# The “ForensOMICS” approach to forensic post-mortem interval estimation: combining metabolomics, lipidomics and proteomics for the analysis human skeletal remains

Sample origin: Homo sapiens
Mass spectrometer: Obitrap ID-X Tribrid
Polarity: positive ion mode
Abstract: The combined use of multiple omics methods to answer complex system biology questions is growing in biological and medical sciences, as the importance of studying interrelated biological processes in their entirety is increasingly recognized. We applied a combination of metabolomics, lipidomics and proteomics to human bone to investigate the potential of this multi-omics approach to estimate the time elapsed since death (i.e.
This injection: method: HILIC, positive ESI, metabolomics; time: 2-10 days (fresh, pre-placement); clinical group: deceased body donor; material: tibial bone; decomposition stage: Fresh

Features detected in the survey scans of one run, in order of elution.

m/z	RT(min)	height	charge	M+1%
728.5860	2.98	1.2e5	-	-
365.1428	2.98	1.0e5	-	-
349.1829	2.98	1.0e5	-	-
286.1389	2.98	9.4e4	-	-
343.1607	2.98	9.0e4	-	-
865.0396	2.98	8.8e4	-	-
139.1225	2.98	7.9e4	-	-
308.1574	2.98	7.2e4	-	-
817.6414	2.98	7.1e4	-	-
286.1753	2.98	7.1e4	-	-
597.7139	2.98	6.4e4	-	-
757.6197	2.98	6.2e4	1	74
844.0832	2.98	6.0e4	-	-
759.6350	2.98	5.8e4	1	53
880.6134	2.98	5.8e4	-	-
534.3863	2.98	5.5e4	-	-
708.5100	2.98	4.8e4	-	-
906.6967	2.98	4.7e4	-	-
166.0858	2.98	4.4e4	-	-
866.0955	2.98	4.3e4	-	-
252.0949	2.98	3.8e4	-	-
379.2487	2.98	3.7e4	-	-
302.3046	2.98	3.3e4	-	-
300.1546	2.99	2.3e5	-	-
322.1365	2.99	1.0e5	-	-
670.4221	2.99	7.1e4	-	-
116.1430	2.99	6.6e4	-	-
973.5996	2.99	5.9e4	2	130
205.0554	2.99	5.5e4	-	-
995.6142	2.99	4.8e4	1	89
822.5709	2.99	4.0e4	-	-
464.9672	2.99	3.6e4	-	-
108.0804	2.99	3.3e4	-	-
902.6265	2.99	3.2e4	-	-
326.2317	2.99	3.2e4	-	-
298.2731	3.00	5.4e4	-	-
655.0783	3.01	3.0e5	3	81
731.6043	3.01	2.7e5	1	41
127.0861	3.01	1.9e5	-	-
729.5892	3.01	1.9e5	1	48
